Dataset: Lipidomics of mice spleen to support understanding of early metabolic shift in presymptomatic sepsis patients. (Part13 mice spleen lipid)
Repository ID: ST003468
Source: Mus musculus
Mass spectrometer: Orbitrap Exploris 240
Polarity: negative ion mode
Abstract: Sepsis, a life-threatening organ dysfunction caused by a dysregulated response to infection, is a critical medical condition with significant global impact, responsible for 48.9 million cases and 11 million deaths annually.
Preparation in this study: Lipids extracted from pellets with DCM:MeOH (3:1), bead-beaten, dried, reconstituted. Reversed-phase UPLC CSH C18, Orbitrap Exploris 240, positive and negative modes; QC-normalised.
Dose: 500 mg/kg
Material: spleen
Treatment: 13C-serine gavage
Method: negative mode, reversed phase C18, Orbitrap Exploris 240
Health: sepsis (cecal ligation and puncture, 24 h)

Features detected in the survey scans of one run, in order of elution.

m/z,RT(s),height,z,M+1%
954.077,369,2.3e5,-,-
963.191,369,1.7e5,-,-
939.214,369,1.6e5,-,-
1017.086,369,3.7e5,-,-
923.104,369,3.3e5,1,50
964.109,369,2.9e5,-,-
803.105,369,2.8e5,-,-
919.183,369,2.2e5,1,79
981.134,369,1.7e5,-,-
858.209,369,1.3e5,-,-
945.203,370,7.6e5,1,77
1018.086,370,5.8e5,-,-
997.161,370,4.0e5,1,68
1026.115,370,3.5e5,-,-
960.136,370,2.9e5,1,52
989.209,370,2.9e5,1,92
902.215,370,2.9e5,-,-
804.106,370,2.7e5,1,73
201.071,370,2.7e5,-,-
1015.166,370,2.6e5,1,77
859.533,370,1.5e5,-,-
227.496,370,1.4e5,-,-
938.212,370,1.2e5,-,-
939.160,371,6.4e5,1,85
953.176,371,3.7e5,-,-
991.191,371,3.4e5,-,-
922.179,371,3.0e5,-,-
745.502,371,2.7e5,-,-
912.194,371,2.6e5,1,79
932.134,371,2.6e5,-,-
989.108,371,2.4e5,-,-
998.044,371,2.4e5,-,-
953.120,371,2.1e5,-,-
983.077,371,2.1e5,-,-
929.132,371,2.0e5,-,-
950.114,371,1.6e5,-,-
1002.085,371,1.5e5,-,-
377.272,371,1.0e5,-,-
971.099,371,8.5e5,-,-
1016.086,371,5.1e5,-,-
995.048,371,4.8e5,-,-
993.050,371,4.0e5,-,-
876.575,371,2.6e5,-,-
922.106,371,2.6e5,-,-
965.109,371,2.0e5,-,-
1004.089,371,1.8e5,-,-
914.134,371,1.5e5,-,-
227.492,371,1.2e5,-,-
979.077,372,4.7e5,1,73
823.549,372,3.5e5,-,-
1020.082,372,2.5e5,-,-
996.046,373,5.5e5,1,61
994.048,373,7.4e5,-,-
992.049,373,4.7e5,-,-
1015.057,373,1.0e5,-,-
769.148,375,2.3e5,1,76
780.042,375,1.4e5,1,58
964.063,375,1.1e5,-,-
778.044,376,1.4e5,-,-
346.018,376,1.0e5,-,-
843.149,377,1.8e5,1,73
771.517,377,1.5e5,-,-
1371.350,377,1.5e5,-,-
775.141,377,1.4e5,-,-
771.147,378,5.3e5,1,58
742.155,378,4.3e5,-,-
639.127,378,2.2e5,1,60
1367.351,378,2.0e5,-,-
744.152,378,2.0e5,1,40
869.048,378,1.6e5,-,-
842.147,378,1.4e5,-,-
767.095,378,1.4e5,-,-
720.108,378,1.3e5,-,-
225.897,378,1.3e5,-,-
421.226,378,1.2e5,-,-
886.053,378,1.2e5,-,-
576.863,378,1.2e5,-,-
872.045,378,1.1e5,2,127
765.096,378,1.0e5,-,-
612.133,378,5.7e5,1,56
831.043,378,5.2e5,1,60
806.042,378,3.9e5,1,71
816.070,378,3.6e5,1,63
841.070,378,3.1e5,1,51
1368.351,378,2.8e5,1,120
773.068,378,2.6e5,1,73
813.193,378,2.3e5,1,52
768.188,378,2.3e5,1,60
844.014,378,2.2e5,-,-
846.010,378,2.0e5,-,-
848.009,378,1.9e5,-,-
833.119,378,1.9e5,-,-
888.052,378,1.5e5,-,-
956.518,378,1.5e5,-,-
878.076,378,1.4e5,-,-
829.569,378,1.2e5,-,-
854.050,378,1.2e5,-,-
837.054,378,1.1e5,-,-
859.059,378,9.8e4,-,-
611.133,379,8.3e5,-,-
755.174,379,4.5e5,1,73
871.533,379,3.0e5,1,47
870.046,379,2.5e5,-,-
753.540,379,2.0e5,1,65
834.117,379,1.7e5,1,79
766.095,379,1.1e5,-,-
894.547,380,3.2e5,1,58
868.048,380,2.1e5,-,-
812.545,380,2.0e5,1,71
832.118,380,1.8e5,-,-
854.133,380,1.6e5,-,-
843.542,380,1.3e5,-,-
881.154,380,1.2e5,-,-
1024.505,380,1.2e5,-,-
231.932,380,1.1e5,-,-
1020.019,380,1.0e5,-,-
853.051,380,9.9e4,-,-
942.022,380,3.6e5,1,72
849.122,380,1.5e5,1,57
857.055,380,1.2e5,1,85
754.179,380,1.1e5,-,-
816.531,380,9.9e4,-,-
885.549,380,9.7e4,-,-
952.051,381,7.3e5,1,72
933.125,381,6.9e5,1,84
893.155,381,4.9e5,-,-
895.154,381,3.4e5,1,58
1009.127,381,1.8e5,-,-
853.134,381,1.8e5,-,-
855.132,381,1.7e5,1,84
931.149,381,1.7e5,1,80
727.107,382,5.7e5,1,67
1010.125,382,2.0e5,1,69
964.075,382,1.9e5,1,45
1030.048,382,1.4e5,1,77
882.153,382,1.4e5,-,-
504.135,382,1.2e5,-,-
803.101,382,1.0e5,-,-
221.025,382,2.6e5,-,-
299.002,382,2.4e5,-,-
880.153,382,1.7e5,-,-
784.513,382,1.5e5,1,57
1028.050,382,1.4e5,-,-
229.874,382,1.3e5,-,-
239.949,382,1.0e5,-,-
493.242,383,2.4e5,1,29
1007.147,383,1.1e5,-,-
231.917,383,1.1e5,-,-
204.974,384,1.3e5,-,-
712.492,384,1.2e5,1,67
494.106,384,1.0e5,-,-
341.049,384,2.5e5,-,-
261.892,384,1.9e5,-,-
229.921,384,1.4e5,-,-
808.512,384,1.2e5,-,-
219.845,385,6.5e5,-,-
215.868,385,2.3e5,-,-
217.866,385,1.5e5,-,-
257.819,386,1.9e5,-,-
255.822,386,1.8e5,-,-
303.939,386,1.2e5,-,-
207.837,386,3.9e5,-,-
205.840,386,3.6e5,-,-
219.892,386,9.8e4,-,-
769.148,387,1.3e5,1,40
780.042,387,9.9e4,1,46
502.137,388,1.5e5,-,-
220.814,389,1.0e5,-,-
869.554,390,5.5e5,-,-
773.533,390,5.3e5,-,-
863.163,390,2.4e5,-,-
831.043,390,7.3e5,1,72
764.514,390,3.1e5,-,-
886.053,390,2.2e5,-,-
297.153,390,1.9e5,-,-
834.116,391,3.9e5,-,-
661.109,391,5.5e5,-,-
806.041,391,5.3e5,1,64
766.095,391,4.9e5,-,-
817.070,392,8.1e5,-,-
771.146,392,6.4e5,1,77
662.109,392,5.4e5,1,47
842.147,392,5.3e5,-,-
777.064,392,4.8e5,-,-
876.574,392,4.0e5,-,-
849.122,392,4.0e5,-,-
1422.261,392,3.7e5,1,136
742.154,392,3.0e5,-,-
819.139,392,3.0e5,-,-
896.082,392,2.9e5,-,-
813.191,392,2.8e5,-,-
294.885,392,2.5e5,-,-
774.537,392,2.4e5,-,-
434.872,392,1.9e5,-,-
868.048,393,7.9e5,1,56
826.100,393,4.7e5,1,79
754.176,393,4.5e5,-,-
844.146,393,4.3e5,-,-
227.493,393,3.8e5,-,-
783.099,393,3.7e5,-,-
